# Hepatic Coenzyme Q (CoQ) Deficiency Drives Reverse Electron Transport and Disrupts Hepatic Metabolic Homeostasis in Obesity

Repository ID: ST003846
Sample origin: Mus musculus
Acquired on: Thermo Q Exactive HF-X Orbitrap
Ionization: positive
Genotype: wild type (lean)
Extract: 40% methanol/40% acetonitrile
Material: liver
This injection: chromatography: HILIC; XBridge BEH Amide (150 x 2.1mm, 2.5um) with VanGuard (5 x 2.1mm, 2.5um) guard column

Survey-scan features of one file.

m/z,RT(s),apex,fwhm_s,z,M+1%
300.202,314,1.7e6,220,1,11
344.228,314,1.2e6,187,1,16
160.037,314,7.6e5,5,-,-
327.201,314,4.0e5,188,1,14
283.175,315,1.8e6,220,1,13
182.032,315,2.5e5,63,-,-
204.123,317,6.8e7,6,1,10
261.131,317,5.6e6,28,1,10
226.105,317,3.7e6,5,1,10
167.032,317,1.1e6,5,1,5
182.081,317,6.2e5,6,1,9
85.029,317,5.4e5,6,-,-
145.050,317,3.4e5,6,1,10
338.968,317,3.1e5,15,1,10
297.991,317,2.8e5,20,1,10
205.121,317,2.5e5,6,-,-
222.005,318,3.6e5,15,1,7
344.985,318,2.6e5,13,1,12
220.971,318,2.4e5,11,-,-
140.002,319,9.8e6,60,1,4
181.029,319,4.1e6,63,-,-
180.979,319,1.9e6,42,-,-
104.993,319,1.6e6,13,1,4
200.023,319,1.3e6,43,1,6
262.982,319,1.2e6,13,1,6
186.996,319,4.5e5,13,-,-
217.105,320,6.2e6,38,1,8
98.976,320,1.4e6,60,1,2
199.001,320,3.1e5,67,-,-
233.915,320,2.9e5,24,-,-
235.913,320,2.6e5,23,-,-
104.071,322,2.2e6,7,1,4
184.090,322,1.4e6,7,1,8
130.087,323,5.9e5,7,1,7
116.107,323,4.0e5,7,-,-
141.066,325,6.3e5,8,1,7
118.087,327,3.9e6,8,1,5
72.082,327,1.1e6,8,1,5
205.068,327,7.7e5,8,1,6
383.116,327,7.0e5,13,1,13
211.069,327,5.6e5,8,1,6
198.088,327,4.7e5,6,1,8
126.092,327,3.4e5,6,-,-
143.118,327,2.9e5,6,-,-
144.982,329,6.8e6,23,1,4
103.956,329,1.2e6,21,1,2
179.035,329,5.7e5,17,1,3
121.966,329,5.3e5,19,-,-
162.009,329,2.4e5,14,-,-
203.053,332,2.4e7,14,1,7
248.149,332,5.5e6,7,1,11
137.071,332,1.4e6,5,1,7
290.076,332,6.4e5,9,2,18
399.081,332,4.9e5,11,1,13
459.102,332,2.8e5,13,1,14
301.021,332,2.5e5,17,1,10
219.027,332,2.4e5,16,-,-
120.102,333,1.6e7,8,1,5
279.039,333,1.6e6,16,-,-
102.092,333,1.5e6,6,1,6
119.118,333,4.8e5,8,1,4
158.997,333,4.3e5,29,1,4
200.044,333,2.9e5,6,-,-
413.138,336,1.2e6,7,1,16
204.134,338,5.6e5,11,1,9
116.071,339,7.0e6,8,1,6
252.078,340,1.4e6,7,1,9
132.102,340,6.7e5,7,1,6
160.035,340,4.1e5,8,1,6
230.096,342,2.7e6,6,1,9
268.052,342,3.2e5,6,-,-
186.106,342,2.5e5,6,-,-
104.993,345,1.8e6,16,-,-
158.013,345,1.7e6,39,1,4
262.982,345,1.1e6,16,1,6
186.995,345,4.9e5,15,-,-
198.989,345,3.8e5,15,1,4
127.050,345,2.9e5,5,-,-
173.079,346,1.9e6,37,1,7
128.954,346,1.0e6,38,-,-
220.971,346,2.4e5,13,1,4
144.982,348,3.7e6,6,1,4
103.956,348,5.1e5,6,-,-
121.966,348,4.0e5,6,-,-
105.954,348,2.5e5,6,-,-
245.107,351,5.4e6,6,1,9
184.090,351,7.7e5,6,1,6
144.928,351,6.2e5,5,-,-
278.956,351,5.8e5,6,-,-
267.089,351,5.0e5,6,-,-
202.969,351,3.4e5,6,-,-
201.117,351,2.6e5,6,-,-
283.063,352,2.0e7,5,1,9
365.157,352,9.1e5,18,1,16
321.018,353,3.7e6,9,-,-
218.943,353,3.2e6,9,1,4
316.920,353,3.0e6,9,1,6
294.929,353,1.3e6,11,1,5
261.945,353,1.2e6,9,-,-
96.926,353,2.7e5,8,-,-
136.940,355,5.9e7,6,1,2
234.917,355,3.4e7,6,1,4
332.894,355,2.5e7,5,1,7
176.875,355,8.4e6,9,1,1
528.848,355,4.9e6,5,1,10
430.871,355,3.8e6,5,1,8
626.825,355,3.7e6,5,1,12
94.930,355,2.5e6,9,-,-
290.884,355,1.3e6,8,1,7
414.897,355,1.2e6,8,1,9
392.906,355,1.1e6,8,1,8
724.803,355,8.8e5,5,1,18
372.829,355,8.4e5,6,1,6
336.890,355,7.7e5,5,-,-
512.875,355,7.7e5,6,1,13
192.907,355,6.4e5,6,-,-
610.852,355,6.3e5,5,1,10
238.913,355,5.4e5,6,-,-
470.807,355,5.2e5,6,1,6
822.779,355,4.9e5,5,-,-
666.761,355,4.0e5,5,-,-
140.936,355,3.8e5,6,-,-
532.844,355,3.5e5,5,-,-
96.928,355,3.5e5,9,-,-
630.822,355,3.4e5,5,-,-
568.784,355,3.3e5,5,-,-
824.777,355,3.2e5,5,-,-
764.738,355,3.1e5,5,-,-
409.183,355,2.9e5,16,1,18
490.883,355,2.5e5,6,1,11
862.715,355,2.4e5,5,-,-
708.829,355,2.4e5,5,1,17
84.912,357,8.7e5,5,-,-
274.910,357,3.6e5,11,-,-
86.909,357,3.4e5,7,-,-
321.131,359,2.4e6,18,1,11
285.061,359,5.8e5,7,-,-
198.053,359,5.0e5,5,1,7
196.953,359,4.6e5,15,1,4
300.946,359,3.9e5,7,-,-
376.932,359,3.0e5,7,-,-
233.079,360,5.6e6,18,1,8
277.105,360,4.8e6,18,1,10
160.902,360,1.7e6,8,-,-
189.053,360,1.5e6,11,1,7
104.108,360,7.1e5,22,-,-
120.967,360,5.5e5,12,-,-
202.969,360,3.1e5,11,-,-
179.035,361,3.4e6,5,1,4
162.009,361,5.2e5,5,-,-
278.955,361,4.9e5,12,1,6
76.076,361,4.2e5,8,-,-
144.928,364,7.2e5,14,-,-
129.066,364,5.8e5,7,-,-
181.029,365,3.3e6,20,-,-
158.013,365,1.5e6,19,1,4
98.976,365,1.0e6,20,-,-
144.982,367,6.0e6,15,1,4
121.966,367,6.0e5,15,-,-
186.009,367,3.7e5,12,1,7
123.965,367,3.0e5,15,-,-
233.915,368,3.8e5,14,-,-
235.913,368,3.2e5,14,-,-
110.027,370,1.5e6,7,1,2
132.077,372,2.4e7,7,1,5
195.123,372,2.6e6,15,1,8
239.149,372,2.4e6,14,1,10
90.056,372,9.9e5,5,-,-
283.175,372,8.7e5,14,1,11
170.033,372,7.3e5,9,1,4
300.202,372,6.9e5,15,1,14
151.097,372,4.9e5,15,1,6
256.175,372,3.2e5,14,1,10
199.001,372,2.7e5,18,-,-
133.074,372,2.6e5,5,-,-
140.002,374,7.3e6,20,1,4
200.023,374,1.2e6,20,-,-
103.956,374,9.6e5,15,-,-
344.228,374,4.6e5,14,1,15
105.954,374,4.6e5,15,-,-
123.056,375,6.3e5,6,-,-
255.098,375,3.8e5,6,1,11
265.112,375,2.9e5,12,1,12
220.971,375,2.4e5,38,-,-
154.059,376,7.6e5,9,-,-
136.048,376,7.6e5,8,-,-
176.041,376,6.6e5,6,-,-
179.035,376,6.3e5,4,-,-
202.969,378,4.3e5,8,1,5
268.999,379,4.9e7,5,1,7
104.993,379,4.4e7,6,1,2
186.996,379,3.8e7,5,1,4
351.002,379,1.2e7,5,1,9
433.005,379,1.0e7,5,1,11
128.954,379,8.9e6,9,1,1
515.008,379,6.2e6,5,1,13
292.960,379,4.2e6,6,1,5
226.988,379,3.8e6,8,1,4
597.011,379,2.8e6,5,1,15
262.982,379,2.4e6,12,1,6
